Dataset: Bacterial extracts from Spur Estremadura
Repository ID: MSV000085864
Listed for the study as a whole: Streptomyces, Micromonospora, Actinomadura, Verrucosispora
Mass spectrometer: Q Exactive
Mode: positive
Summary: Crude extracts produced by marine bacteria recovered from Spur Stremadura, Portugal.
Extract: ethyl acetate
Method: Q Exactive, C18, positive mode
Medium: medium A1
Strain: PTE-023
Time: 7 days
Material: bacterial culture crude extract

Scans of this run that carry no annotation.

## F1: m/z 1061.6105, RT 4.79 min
98.019 6 / 250.225 5 / 417.451 7 / 493.263 18 / 533.290 8 / 551.301 34 / 609.345 29 / 851.594 6 / 1061.606 100

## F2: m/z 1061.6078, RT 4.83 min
91.922 7 / 329.191 6 / 351.939 5 / 475.253 6 / 493.263 26 / 533.298 12 / 551.304 50 / 591.330 7 / 609.345 34 / 1061.608 100

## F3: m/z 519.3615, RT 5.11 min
161.096 13 / 175.112 9 / 189.127 3 / 203.142 2 / 234.130 8 / 259.205 3 / 274.161 8 / 288.177 3 / 372.270 100 / 519.362 38

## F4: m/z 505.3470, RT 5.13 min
114.072 3 / 121.065 3 / 147.080 4 / 161.096 14 / 175.112 7 / 189.127 6 / 234.129 9 / 245.190 12 / 358.255 100 / 505.344 30

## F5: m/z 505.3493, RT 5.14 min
114.073 3 / 147.080 4 / 161.096 13 / 175.112 6 / 189.127 6 / 234.130 9 / 245.190 11 / 358.255 100 / 445.274 3 / 505.343 28

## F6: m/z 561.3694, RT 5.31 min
161.096 16 / 175.112 9 / 189.127 3 / 234.129 4 / 259.206 3 / 274.161 9 / 288.177 3 / 372.271 100 / 414.261 14 / 561.371 20

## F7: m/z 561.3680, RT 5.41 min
161.096 15 / 175.112 10 / 189.127 7 / 203.143 5 / 234.129 14 / 259.206 7 / 274.161 5 / 372.268 100 / 456.271 10 / 561.371 25

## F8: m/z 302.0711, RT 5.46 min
223.005 42 / 238.028 6 / 241.015 16 / 246.021 99 / 252.007 7 / 256.039 12 / 261.044 100 / 264.031 5 / 279.055 52 / 302.070 8

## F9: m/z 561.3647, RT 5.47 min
161.096 13 / 175.112 7 / 189.127 5 / 203.143 4 / 234.129 11 / 259.205 7 / 274.161 4 / 372.248 100 / 456.272 14 / 561.371 20

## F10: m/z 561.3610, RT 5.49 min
161.096 8 / 175.112 4 / 189.128 3 / 203.144 2 / 234.130 8 / 259.205 5 / 287.149 2 / 372.248 100 / 414.261 4 / 456.272 13

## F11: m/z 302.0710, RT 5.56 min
223.005 35 / 241.016 16 / 242.154 19 / 242.248 14 / 246.021 94 / 256.039 14 / 261.044 100 / 261.122 12 / 279.055 48 / 302.070 9

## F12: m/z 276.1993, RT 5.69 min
85.102 8 / 87.044 4 / 108.048 20 / 161.096 2 / 207.175 2 / 212.201 100 / 217.159 4 / 235.169 69 / 258.187 2 / 276.199 5

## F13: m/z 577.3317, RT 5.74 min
105.071 5 / 147.080 12 / 161.096 53 / 175.112 34 / 189.127 21 / 203.143 4 / 245.190 12 / 256.133 10 / 388.230 19 / 434.290 100

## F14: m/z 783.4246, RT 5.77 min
147.080 3 / 161.096 19 / 175.112 14 / 189.127 8 / 203.143 2 / 245.190 5 / 274.160 4 / 357.258 5 / 358.255 100 / 783.422 13

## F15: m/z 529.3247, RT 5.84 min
87.045 4 / 105.070 4 / 147.080 10 / 161.096 40 / 175.112 25 / 189.127 17 / 203.143 4 / 245.190 10 / 340.226 10 / 434.290 100

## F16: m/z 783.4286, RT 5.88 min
91.921 4 / 114.072 4 / 147.080 7 / 161.096 13 / 175.112 10 / 189.127 7 / 234.129 5 / 245.190 8 / 358.255 100 / 783.429 14

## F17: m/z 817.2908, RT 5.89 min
161.096 7 / 304.711 6 / 304.739 7 / 317.194 4 / 350.268 11 / 351.272 10 / 392.280 8 / 471.537 4 / 581.221 5 / 817.286 100

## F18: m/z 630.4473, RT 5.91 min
147.092 39 / 157.121 1 / 481.378 3 / 498.405 100 / 630.448 16

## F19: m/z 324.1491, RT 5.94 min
84.960 18 / 140.986 6 / 158.996 5 / 255.127 5 / 265.111 19 / 279.093 8 / 283.121 71 / 301.132 100 / 319.143 4 / 324.150 9

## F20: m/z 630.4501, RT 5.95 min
147.092 41 / 349.256 1 / 481.378 3 / 498.405 100 / 630.447 18

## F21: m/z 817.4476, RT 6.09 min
87.044 13 / 147.080 14 / 161.096 47 / 175.112 43 / 189.127 19 / 245.190 11 / 374.268 9 / 392.279 100 / 426.175 6 / 670.358 31

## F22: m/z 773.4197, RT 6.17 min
87.044 4 / 105.070 5 / 147.080 12 / 161.096 43 / 175.112 35 / 189.127 16 / 203.143 3 / 245.190 10 / 392.279 100 / 626.332 29

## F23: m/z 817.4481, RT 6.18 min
87.044 6 / 105.070 4 / 147.080 13 / 161.096 43 / 175.112 31 / 189.127 16 / 203.143 4 / 245.190 10 / 392.279 100 / 670.358 26

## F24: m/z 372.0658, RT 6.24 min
98.985 100 / 174.992 34 / 176.989 4 / 251.000 17 / 252.998 1 / 269.266 1 / 327.008 8 / 337.163 1

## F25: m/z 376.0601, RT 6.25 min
98.985 100 / 130.159 5 / 174.992 13 / 176.989 23 / 233.115 7 / 252.997 15 / 254.994 7 / 276.120 5 / 331.002 9 / 335.157 5

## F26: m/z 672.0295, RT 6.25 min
98.985 100 / 116.995 1 / 174.992 40 / 176.989 8 / 251.000 22 / 252.997 11 / 327.008 17 / 329.005 17

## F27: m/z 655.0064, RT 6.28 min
98.984 100 / 174.992 31 / 176.989 6 / 251.000 14 / 252.997 7 / 327.008 3 / 329.005 3

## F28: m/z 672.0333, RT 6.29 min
98.985 100 / 116.995 1 / 174.992 40 / 176.989 8 / 251.000 24 / 252.997 12 / 327.008 19 / 329.005 18

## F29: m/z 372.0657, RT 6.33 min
98.985 100 / 174.992 35 / 176.989 3 / 251.000 19 / 327.008 8

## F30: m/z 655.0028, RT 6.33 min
91.923 3 / 98.985 100 / 161.096 3 / 174.992 34 / 176.989 6 / 251.000 18 / 252.996 8 / 327.008 4 / 329.004 3 / 374.341 16
